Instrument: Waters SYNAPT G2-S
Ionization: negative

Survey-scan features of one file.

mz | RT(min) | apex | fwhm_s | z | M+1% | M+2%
389.211 | 3.95 | 8.4e2 | 12 | - | - | -
431.147 | 3.95 | 7.6e2 | 36 | - | - | -
449.100 | 3.95 | 6.8e2 | 28 | - | - | -
261.073 | 3.95 | 6.0e2 | 28 | - | - | -
423.085 | 3.95 | 5.3e2 | 25 | - | - | -
293.099 | 3.95 | 4.6e2 | 45 | - | - | -
181.050 | 3.95 | 4.4e2 | 40 | - | - | -
455.145 | 3.95 | 3.7e2 | 25 | - | - | -
227.127 | 4.03 | 1.4e3 | 20 | - | - | -
316.118 | 4.03 | 6.7e2 | 23 | - | - | -
387.068 | 4.03 | 4.8e2 | 23 | - | - | -
421.107 | 4.09 | 9.9e2 | 32 | - | - | -
451.151 | 4.09 | 8.9e2 | 36 | - | - | -
419.090 | 4.09 | 8.4e2 | 36 | - | - | -
249.075 | 4.09 | 5.5e2 | 28 | - | - | -
343.101 | 4.09 | 4.4e2 | 28 | - | - | -
257.137 | 4.09 | 3.1e2 | 28 | - | - | -
329.158 | 4.09 | 2.5e2 | 56 | - | - | -
528.109 | 4.16 | 1.5e3 | 20 | - | - | -
197.118 | 4.16 | 9.9e2 | 16 | - | - | -
163.039 | 4.16 | 5.0e2 | 25 | - | - | -
149.907 | 4.16 | 2.3e2 | 60 | - | - | -
469.162 | 4.22 | 1.2e3 | 16 | - | - | -
539.240 | 4.22 | 9.9e2 | 32 | - | - | -
407.187 | 4.22 | 7.5e2 | 25 | - | - | -
359.132 | 4.22 | 5.8e2 | 45 | - | - | -
227.001 | 4.22 | 5.4e2 | 28 | - | - | -
532.139 | 4.22 | 5.3e2 | 23 | - | - | -
315.142 | 4.22 | 4.6e2 | 20 | - | - | -
491.145 | 4.22 | 4.5e2 | 25 | - | - | -
275.090 | 4.22 | 4.2e2 | 65 | - | - | -
435.180 | 4.22 | 4.1e2 | 56 | - | - | -
311.020 | 4.22 | 4.0e2 | 25 | - | - | -
431.057 | 4.22 | 3.2e2 | 20 | - | - | -
412.127 | 4.22 | 2.9e2 | 45 | - | - | -
279.082 | 4.30 | 1.3e3 | 20 | - | - | -
169.086 | 4.30 | 9.8e2 | 25 | - | - | -
353.029 | 4.30 | 6.8e2 | 20 | - | - | -
463.114 | 4.30 | 6.4e2 | 32 | - | - | -
213.111 | 4.30 | 5.2e2 | 25 | - | - | -
429.172 | 4.30 | 4.6e2 | 36 | - | - | -
102.957 | 4.30 | 3.4e2 | 56 | - | - | -
400.129 | 4.36 | 4.0e2 | 20 | - | - | -
291.120 | 4.36 | 3.2e2 | 56 | - | - | -
175.959 | 4.36 | 2.9e2 | 41 | - | - | -
325.035 | 4.42 | 1.5e3 | 25 | - | - | -
453.133 | 4.42 | 1.4e3 | 23 | - | - | -
364.044 | 4.42 | 1.3e3 | 16 | - | - | -
475.211 | 4.42 | 1.0e3 | 36 | - | - | -
167.071 | 4.42 | 8.6e2 | 28 | - | - | -
386.148 | 4.42 | 4.1e2 | 56 | - | - | -
281.098 | 4.42 | 3.6e2 | 28 | - | - | -
453.168 | 4.50 | 1.2e3 | 36 | - | - | -
411.122 | 4.50 | 1.2e3 | 36 | - | - | -
259.116 | 4.50 | 5.2e2 | 20 | - | - | -
128.035 | 4.56 | 1.2e3 | 21 | - | - | -
429.107 | 4.56 | 7.4e2 | 23 | - | - | -
407.130 | 4.56 | 6.9e2 | 65 | - | - | -
444.063 | 4.56 | 6.4e2 | 32 | - | - | -
490.068 | 4.56 | 6.0e2 | 17 | - | - | -
277.163 | 4.63 | 1.5e3 | 21 | - | - | -
407.176 | 4.63 | 1.1e3 | 13 | - | - | -
361.182 | 4.63 | 1.1e3 | 13 | - | - | -
328.109 | 4.63 | 7.7e2 | 12 | - | - | -
310.927 | 4.63 | 5.3e2 | 88 | - | - | -
315.179 | 4.63 | 2.1e2 | 40 | - | - | -
285.168 | 4.69 | 1.4e3 | 33 | - | - | -
447.121 | 4.69 | 1.3e3 | 21 | - | - | -
493.124 | 4.69 | 1.1e3 | 23 | - | - | -
185.118 | 4.69 | 9.1e2 | 25 | - | - | -
223.096 | 4.69 | 8.1e2 | 33 | - | - | -
289.066 | 4.69 | 3.7e2 | 56 | - | - | -
206.971 | 4.69 | 3.5e2 | 96 | - | - | -
457.111 | 4.69 | 1.9e2 | 20 | - | - | -
479.146 | 4.69 | 1.9e2 | 23 | - | - | -
313.035 | 4.77 | 1.2e3 | 15 | - | - | -
389.175 | 4.77 | 1.1e3 | 20 | - | - | -
357.114 | 4.77 | 1.1e3 | 15 | - | - | -
409.108 | 4.77 | 5.0e2 | 28 | - | - | -
481.122 | 4.83 | 1.2e3 | 25 | - | - | -
433.106 | 4.83 | 6.5e2 | 41 | - | - | -
383.130 | 4.83 | 5.2e2 | 15 | - | - | -
289.104 | 4.83 | 3.8e2 | 16 | - | - | -
254.925 | 4.83 | 3.2e2 | 71 | - | - | -
221.079 | 4.89 | 1.3e3 | 45 | - | - | -
195.912 | 4.89 | 9.7e2 | 121 | - | - | -
243.878 | 4.89 | 6.8e2 | 113 | - | - | -
229.144 | 4.89 | 5.3e2 | 20 | - | - | -
401.189 | 4.89 | 5.1e2 | 20 | - | - | -
317.875 | 4.89 | 5.0e2 | 20 | - | - | -
207.930 | 4.89 | 4.0e2 | 146 | - | - | -
339.862 | 4.89 | 3.1e2 | 48 | - | - | -
157.013 | 4.89 | 2.7e2 | 60 | - | - | -
275.089 | 4.89 | 2.4e2 | 28 | - | - | -
137.097 | 4.97 | 1.1e3 | 20 | - | - | -
519.180 | 4.97 | 7.6e2 | 28 | - | - | -
289.882 | 4.97 | 7.5e2 | 169 | - | - | -
273.076 | 4.97 | 7.4e2 | 25 | - | - | -
181.086 | 4.97 | 5.7e2 | 20 | - | - | -
520.901 | 4.97 | 3.4e2 | 32 | - | - | -
535.207 | 5.02 | 1.1e3 | 28 | - | - | -
146.961 | 5.02 | 7.5e2 | 98 | - | - | -
347.203 | 5.02 | 3.4e2 | 61 | - | - | -
158.978 | 5.02 | 3.1e2 | 53 | - | - | -
247.094 | 5.02 | 3.0e2 | 48 | - | - | -
477.123 | 5.02 | 2.5e2 | 23 | - | - | -
329.867 | 5.02 | 2.5e2 | 53 | - | - | -
149.061 | 5.10 | 9.8e2 | 21 | - | - | -
242.942 | 5.10 | 9.7e2 | 84 | - | - | -
501.187 | 5.10 | 8.3e2 | 25 | - | - | -
421.108 | 5.10 | 7.4e2 | 25 | - | - | -
473.154 | 5.10 | 4.8e2 | 16 | - | - | -
167.918 | 5.10 | 3.9e2 | 100 | - | - | -
473.094 | 5.10 | 3.2e2 | 25 | - | - | -
257.139 | 5.10 | 2.9e2 | 40 | - | - | -
352.850 | 5.10 | 2.8e2 | 53 | - | - | -
475.830 | 5.10 | 2.6e2 | 64 | - | - | -
232.059 | 5.10 | 2.0e2 | 40 | - | - | -
429.131 | 5.16 | 1.2e3 | 20 | - | - | -
333.090 | 5.16 | 1.1e3 | 25 | - | - | -
384.930 | 5.16 | 5.3e2 | 56 | - | - | -
441.169 | 5.16 | 4.2e2 | 25 | - | - | -
588.887 | 5.16 | 2.6e2 | 41 | - | - | -
200.879 | 5.16 | 2.1e2 | 40 | - | - | -
291.882 | 5.16 | 1.9e2 | 60 | - | - | -
403.154 | 5.24 | 1.1e3 | 15 | - | - | -
316.944 | 5.24 | 1.1e3 | 71 | - | - | -
425.138 | 5.24 | 1.0e3 | 20 | - | - | -
378.913 | 5.24 | 4.6e2 | 73 | - | - | -
194.904 | 5.24 | 4.4e2 | 65 | - | - | -
114.989 | 5.24 | 2.0e2 | 60 | - | - | -
166.909 | 5.24 | 1.9e2 | 23 | - | - | -
323.852 | 5.24 | 1.8e2 | 33 | - | - | -
525.223 | 5.30 | 8.6e2 | 23 | - | - | -
339.012 | 5.30 | 6.3e2 | 23 | - | - | -
397.854 | 5.30 | 4.0e2 | 104 | - | - | -
149.907 | 5.30 | 2.9e2 | 76 | - | - | -
387.233 | 5.30 | 2.8e2 | 28 | - | - | -
443.858 | 5.30 | 2.7e2 | 48 | - | - | -
635.144 | 5.30 | 1.8e2 | 23 | - | - | -
285.040 | 5.36 | 1.1e3 | 16 | - | - | -
101.941 | 5.36 | 1.1e3 | 100 | - | - | -
523.209 | 5.36 | 9.2e2 | 36 | - | - | -
503.147 | 5.36 | 6.6e2 | 36 | - | - | -
254.916 | 5.36 | 4.8e2 | 44 | - | - | -
304.911 | 5.36 | 4.2e2 | 88 | - | - | -
339.863 | 5.36 | 3.6e2 | 48 | - | - | -
150.915 | 5.36 | 3.0e2 | 68 | - | - | -
365.882 | 5.36 | 2.7e2 | 71 | - | - | -
163.941 | 5.36 | 2.0e2 | 44 | - | - | -
322.910 | 5.36 | 1.9e2 | 33 | - | - | -
102.949 | 5.36 | 1.7e2 | 71 | - | - | -
180.972 | 5.43 | 1.4e3 | 68 | - | - | -
469.161 | 5.43 | 1.2e3 | 16 | - | - | -
247.057 | 5.43 | 1.0e3 | 25 | - | - | -
151.923 | 5.43 | 9.4e2 | 124 | - | - | -
225.075 | 5.43 | 7.7e2 | 12 | - | - | -
281.147 | 5.43 | 5.1e2 | 16 | - | - | -
117.936 | 5.43 | 3.4e2 | 36 | - | - | -
203.069 | 5.43 | 2.2e2 | 40 | - | - | -
375.159 | 5.49 | 1.3e3 | 25 | - | - | -
397.106 | 5.49 | 7.1e2 | 21 | - | - | -
357.050 | 5.49 | 4.9e2 | 28 | - | - | -
100.934 | 5.49 | 3.3e2 | 53 | - | - | -
239.088 | 5.49 | 2.4e2 | 36 | - | - | -
445.102 | 5.49 | 1.7e2 | 32 | - | - | -
267.120 | 5.57 | 9.8e2 | 20 | - | - | -
261.074 | 5.57 | 6.7e2 | 23 | - | - | -
134.060 | 5.57 | 4.2e2 | 56 | - | - | -
383.129 | 5.63 | 1.5e3 | 25 | - | - | -
186.937 | 5.63 | 2.1e2 | 28 | - | - | -
399.157 | 5.71 | 1.4e3 | 28 | - | - | -
289.064 | 5.71 | 1.3e3 | 32 | - | - | -
435.123 | 5.71 | 8.3e2 | 23 | - | - | -
423.120 | 5.71 | 7.9e2 | 37 | - | - | -
181.085 | 5.77 | 1.4e3 | 15 | - | - | -
453.131 | 5.77 | 1.0e3 | 57 | - | - | -
437.139 | 5.77 | 4.0e2 | 48 | - | - | -
146.937 | 5.77 | 3.8e2 | 20 | - | - | -
190.928 | 5.77 | 3.4e2 | 76 | - | - | -
521.156 | 5.77 | 3.4e2 | 20 | - | - | -
297.041 | 5.82 | 1.4e3 | 20 | - | - | -
433.107 | 5.82 | 1.4e3 | 20 | - | - | -
452.916 | 5.82 | 3.8e2 | 136 | - | - | -
145.062 | 5.90 | 1.4e3 | 15 | - | - | -
391.155 | 5.90 | 1.4e3 | 25 | - | - | -
427.189 | 5.90 | 1.1e3 | 23 | - | - | -
253.105 | 5.90 | 9.2e2 | 25 | - | - | -
431.083 | 5.90 | 8.6e2 | 12 | - | - | -
419.128 | 5.90 | 8.6e2 | 33 | - | - | -
407.091 | 5.90 | 8.0e2 | 28 | - | - | -
413.136 | 5.90 | 6.0e2 | 20 | - | - | -
245.137 | 5.90 | 5.1e2 | 53 | - | - | -
235.042 | 5.90 | 4.8e2 | 37 | - | - | -
491.111 | 5.90 | 4.2e2 | 37 | - | - | -
471.178 | 5.96 | 1.3e3 | 20 | - | - | -
435.179 | 5.96 | 1.1e3 | 20 | - | - | -
375.161 | 5.96 | 8.6e2 | 25 | - | - | -
519.138 | 5.96 | 7.4e2 | 32 | - | - | -
297.130 | 5.96 | 4.8e2 | 24 | - | - | -
320.152 | 5.96 | 3.8e2 | 28 | - | - | -
533.157 | 6.04 | 7.1e2 | 37 | - | - | -
447.119 | 6.04 | 5.4e2 | 17 | - | - | -
103.004 | 6.04 | 5.0e2 | 21 | - | - | -
479.144 | 6.04 | 4.8e2 | 24 | - | - | -
217.086 | 6.04 | 4.1e2 | 37 | - | - | -
263.125 | 6.10 | 9.7e2 | 42 | - | - | -
479.182 | 6.10 | 8.8e2 | 57 | - | - | -
139.113 | 6.10 | 8.4e2 | 20 | - | - | -
267.158 | 6.10 | 8.4e2 | 62 | - | - | -
219.064 | 6.10 | 5.9e2 | 33 | - | - | -
348.145 | 6.10 | 5.5e2 | 21 | - | - | -
493.123 | 6.10 | 3.9e2 | 25 | - | - | -
247.097 | 6.10 | 3.0e2 | 28 | - | - | -
245.078 | 6.18 | 1.2e3 | 37 | - | - | -
331.208 | 6.18 | 1.1e3 | 32 | - | - | -
183.101 | 6.18 | 1.0e3 | 25 | - | - | -
445.164 | 6.18 | 7.8e2 | 45 | - | - | -
429.129 | 6.18 | 7.5e2 | 25 | - | - | -
379.096 | 6.18 | 6.3e2 | 32 | - | - | -
303.214 | 6.18 | 5.0e2 | 15 | - | - | -
463.211 | 6.24 | 9.6e2 | 25 | - | - | -
413.141 | 6.24 | 9.2e2 | 29 | - | - | -
457.161 | 6.24 | 8.4e2 | 44 | - | - | -
433.142 | 6.24 | 7.5e2 | 20 | - | - | -
521.231 | 6.24 | 6.8e2 | 25 | - | - | -
473.195 | 6.30 | 8.2e2 | 44 | - | - | -
327.104 | 6.30 | 6.7e2 | 49 | - | - | -
487.210 | 6.30 | 4.9e2 | 37 | - | - | -
497.154 | 6.30 | 4.6e2 | 20 | - | - | -
271.118 | 6.38 | 9.4e2 | 24 | - | - | -
209.117 | 6.38 | 7.1e2 | 69 | - | - | -
505.123 | 6.38 | 5.4e2 | 29 | - | - | -
435.159 | 6.38 | 5.1e2 | 36 | - | - | -
375.197 | 6.38 | 4.5e2 | 54 | - | - | -
315.085 | 6.38 | 4.4e2 | 57 | - | - | -
610.347 | 6.44 | 1.5e3 | 25 | - | - | -
257.173 | 6.44 | 1.4e3 | 37 | - | - | -
467.148 | 6.44 | 1.3e3 | 37 | - | - | -
531.273 | 6.44 | 1.1e3 | 32 | - | - | -
261.075 | 6.44 | 1.0e3 | 13 | - | - | -
279.120 | 6.44 | 9.4e2 | 29 | - | - | -
299.183 | 6.44 | 9.1e2 | 24 | - | - | -
295.152 | 6.44 | 6.2e2 | 37 | - | - | -
489.228 | 6.44 | 4.6e2 | 37 | - | - | -
496.152 | 6.52 | 1.1e3 | 32 | - | - | -
469.164 | 6.52 | 7.9e2 | 36 | - | - | -
297.168 | 6.52 | 7.6e2 | 74 | - | - | -
627.329 | 6.52 | 7.2e2 | 41 | - | - | -
501.224 | 6.52 | 6.4e2 | 57 | - | - | -
463.155 | 6.52 | 6.4e2 | 49 | - | - | -
545.250 | 6.52 | 6.2e2 | 45 | - | - | -
291.119 | 6.52 | 6.1e2 | 57 | - | - | -
399.196 | 6.52 | 5.7e2 | 49 | - | - | -
439.227 | 6.52 | 5.0e2 | 50 | - | - | -
461.192 | 6.52 | 4.4e2 | 17 | - | - | -
423.159 | 6.58 | 1.2e3 | 17 | - | - | -
481.162 | 6.58 | 1.2e3 | 32 | - | - | -
471.216 | 6.58 | 1.0e3 | 45 | - | - | -
440.168 | 6.58 | 9.9e2 | 20 | - | - | -
467.219 | 6.58 | 9.7e2 | 29 | - | - | -
427.226 | 6.58 | 8.2e2 | 42 | - | - | -
461.175 | 6.58 | 8.1e2 | 41 | - | - | -
403.228 | 6.58 | 6.0e2 | 57 | - | - | -
581.285 | 6.66 | 1.5e3 | 24 | - | - | -
485.230 | 6.66 | 1.4e3 | 49 | - | - | -
401.176 | 6.66 | 1.2e3 | 32 | - | - | -
181.123 | 6.66 | 1.2e3 | 15 | - | - | -
313.162 | 6.66 | 9.5e2 | 20 | - | - | -
376.175 | 6.66 | 7.6e2 | 49 | - | - | -
315.178 | 6.72 | 9.3e2 | 62 | - | - | -
103.004 | 6.72 | 7.6e2 | 42 | - | - | -
501.261 | 6.72 | 5.5e2 | 40 | - | - | -
211.133 | 6.78 | 1.3e3 | 29 | - | - | -
346.165 | 6.78 | 1.3e3 | 49 | - | - | -
525.188 | 6.78 | 1.2e3 | 66 | - | - | -
519.307 | 6.78 | 8.1e2 | 37 | - | - | -
157.013 | 6.78 | 6.2e2 | 45 | - | - | -
397.164 | 6.78 | 5.9e2 | 20 | - | - | -
351.214 | 6.78 | 5.9e2 | 44 | - | - | -
469.198 | 6.78 | 5.7e2 | 32 | - | - | -
311.183 | 6.78 | 4.0e2 | 45 | - | - | -
477.264 | 6.86 | 1.4e3 | 17 | - | - | -
455.221 | 6.86 | 1.3e3 | 40 | 1 | 31 | -
625.348 | 6.86 | 1.2e3 | 33 | - | - | -
415.226 | 6.86 | 7.7e2 | 49 | - | - | -
553.252 | 6.86 | 7.2e2 | 36 | - | - | -
353.195 | 6.86 | 6.8e2 | 45 | - | - | -
503.278 | 6.86 | 6.0e2 | 52 | - | - | -
323.183 | 6.86 | 5.0e2 | 45 | - | - | -
369.222 | 6.86 | 4.6e2 | 62 | - | - | -
451.150 | 6.92 | 1.4e3 | 17 | - | - | -
232.057 | 6.92 | 9.9e2 | 20 | - | - | -
397.181 | 6.92 | 9.8e2 | 20 | - | - | -
401.213 | 6.92 | 9.4e2 | 17 | - | - | -
239.127 | 6.92 | 6.2e2 | 25 | - | - | -
453.242 | 6.92 | 5.5e2 | 45 | - | - | -
507.175 | 6.92 | 4.6e2 | 25 | - | - | -
417.242 | 6.92 | 3.9e2 | 37 | - | - | -
241.142 | 7.00 | 1.3e3 | 37 | - | - | -
499.246 | 7.00 | 9.5e2 | 32 | - | - | -
273.109 | 7.00 | 8.5e2 | 25 | - | - | -
514.295 | 7.00 | 7.3e2 | 25 | - | - | -
429.241 | 7.00 | 6.4e2 | 40 | - | - | -
325.197 | 7.00 | 5.9e2 | 29 | - | - | -
402.190 | 7.00 | 5.9e2 | 25 | - | - | -
146.961 | 7.00 | 4.5e2 | 90 | - | - | -
307.151 | 7.00 | 4.1e2 | 53 | - | - | -
529.291 | 7.00 | 3.8e2 | 25 | - | - | -
171.138 | 7.00 | 3.7e2 | 20 | - | - | -
238.075 | 7.06 | 1.5e3 | 37 | 2 | 31 | -
245.567 | 7.06 | 8.8e2 | 15 | - | - | -
563.238 | 7.06 | 7.1e2 | 37 | - | - | -
353.228 | 7.06 | 6.2e2 | 29 | - | - | -
445.237 | 7.14 | 1.2e3 | 40 | - | - | -
343.172 | 7.14 | 1.1e3 | 29 | - | - | -
521.322 | 7.14 | 9.7e2 | 32 | - | - | -
345.129 | 7.14 | 9.4e2 | 29 | - | - | -
457.236 | 7.14 | 7.0e2 | 49 | - | - | -
433.237 | 7.14 | 6.7e2 | 20 | - | - | -
443.257 | 7.14 | 6.6e2 | 37 | - | - | -
541.253 | 7.14 | 6.0e2 | 20 | - | - | -
513.297 | 7.14 | 3.8e2 | 45 | - | - | -
655.393 | 7.20 | 9.8e2 | 12 | - | - | -
285.167 | 7.20 | 9.0e2 | 86 | - | - | -
345.188 | 7.20 | 6.4e2 | 24 | - | - | -
503.312 | 7.20 | 5.4e2 | 15 | - | - | -
431.257 | 7.20 | 4.9e2 | 20 | - | - | -
279.157 | 7.25 | 1.4e3 | 24 | - | - | -
415.152 | 7.25 | 9.0e2 | 28 | - | - | -
469.235 | 7.25 | 7.7e2 | 33 | - | - | -
469.273 | 7.25 | 6.9e2 | 24 | 1 | 27 | -
444.225 | 7.25 | 5.8e2 | 29 | - | - | -
351.157 | 7.25 | 5.1e2 | 20 | - | - | -
239.083 | 7.25 | 4.5e2 | 40 | - | - | -
501.224 | 7.25 | 3.5e2 | 20 | - | - | -
255.158 | 7.33 | 8.9e2 | 28 | - | - | -
445.272 | 7.33 | 8.8e2 | 20 | - | - | -
489.204 | 7.33 | 7.9e2 | 37 | 1 | 38 | -
225.060 | 7.33 | 7.9e2 | 28 | - | - | -
501.298 | 7.33 | 7.6e2 | 42 | - | - | -
455.258 | 7.33 | 5.4e2 | 40 | - | - | -
481.274 | 7.33 | 5.3e2 | 56 | - | - | -
457.270 | 7.33 | 4.9e2 | 28 | - | - | -
447.251 | 7.39 | 7.4e2 | 45 | - | - | -
479.256 | 7.39 | 6.4e2 | 37 | - | - | -
459.251 | 7.39 | 5.6e2 | 62 | - | - | -
461.268 | 7.39 | 3.2e2 | 52 | - | - | -
446.239 | 7.39 | 2.8e2 | 40 | - | - | -
457.279 | 7.39 | 2.4e2 | 28 | - | - | -
269.173 | 7.47 | 1.1e3 | 13 | - | - | -
433.273 | 7.47 | 9.3e2 | 17 | - | - | -
427.211 | 7.47 | 7.3e2 | 20 | - | - | -
351.178 | 7.47 | 6.2e2 | 28 | - | - | -
383.201 | 7.47 | 4.5e2 | 16 | - | - | -
471.287 | 7.47 | 3.5e2 | 32 | - | - | -
281.173 | 7.47 | 3.0e2 | 40 | - | - | -
463.187 | 7.53 | 1.1e3 | 20 | - | - | -
371.202 | 7.53 | 8.6e2 | 25 | - | - | -
209.153 | 7.53 | 4.9e2 | 20 | - | - | -
593.358 | 7.53 | 3.2e2 | 20 | - | - | -
373.182 | 7.61 | 1.2e3 | 20 | - | - | -
361.219 | 7.61 | 1.0e3 | 20 | - | - | -
471.252 | 7.61 | 7.4e2 | 16 | - | - | -
279.611 | 7.67 | 1.0e3 | 28 | 2 | 47 | -
491.276 | 7.67 | 9.9e2 | 23 | - | - | -
398.221 | 7.67 | 8.5e2 | 28 | - | - | -
393.186 | 7.67 | 7.3e2 | 12 | - | - | -
473.266 | 7.67 | 6.2e2 | 23 | - | - | -
347.202 | 7.67 | 3.5e2 | 28 | - | - | -
179.054 | 7.67 | 2.4e2 | 53 | - | - | -
393.166 | 7.72 | 6.1e2 | 40 | - | - | -
339.159 | 7.72 | 2.6e2 | 28 | - | - | -
326.897 | 7.72 | 1.9e2 | 16 | - | - | -
104.954 | 7.72 | 1.6e2 | 43 | - | - | -
473.305 | 7.80 | 2.6e2 | 23 | - | - | -
441.245 | 7.86 | 9.3e2 | 16 | - | - | -
493.273 | 7.86 | 8.5e2 | 13 | - | - | -
465.203 | 7.86 | 7.0e2 | 36 | - | - | -
271.188 | 7.94 | 6.8e2 | 23 | - | - | -
192.928 | 7.94 | 3.9e2 | 149 | - | - | -
588.887 | 7.94 | 2.7e2 | 40 | - | - | -
194.924 | 7.94 | 2.4e2 | 64 | - | - | -
250.838 | 7.94 | 2.3e2 | 23 | - | - | -
399.236 | 7.94 | 1.8e2 | 25 | - | - | -
194.082 | 8.00 | 9.3e2 | 28 | - | - | -
231.930 | 8.00 | 2.1e2 | 48 | - | - | -
184.915 | 8.00 | 2.0e2 | 40 | - | - | -
159.893 | 8.00 | 1.8e2 | 28 | - | - | -
485.271 | 8.07 | 8.1e2 | 15 | - | - | -
240.909 | 8.07 | 4.5e2 | 43 | - | - | -
184.876 | 8.07 | 1.4e2 | 56 | - | - | -
150.915 | 8.19 | 7.6e2 | 44 | - | - | -
285.205 | 8.19 | 4.6e2 | 23 | - | - | -
241.180 | 8.19 | 4.1e2 | 28 | - | - | -
192.909 | 8.19 | 1.5e2 | 40 | - | - | -
750.777 | 8.19 | 1.4e2 | 25 | - | - | -
489.268 | 8.27 | 4.6e2 | 12 | - | - | -
411.231 | 8.33 | 4.8e2 | 25 | - | - | -
256.844 | 8.33 | 2.9e2 | 72 | - | - | -
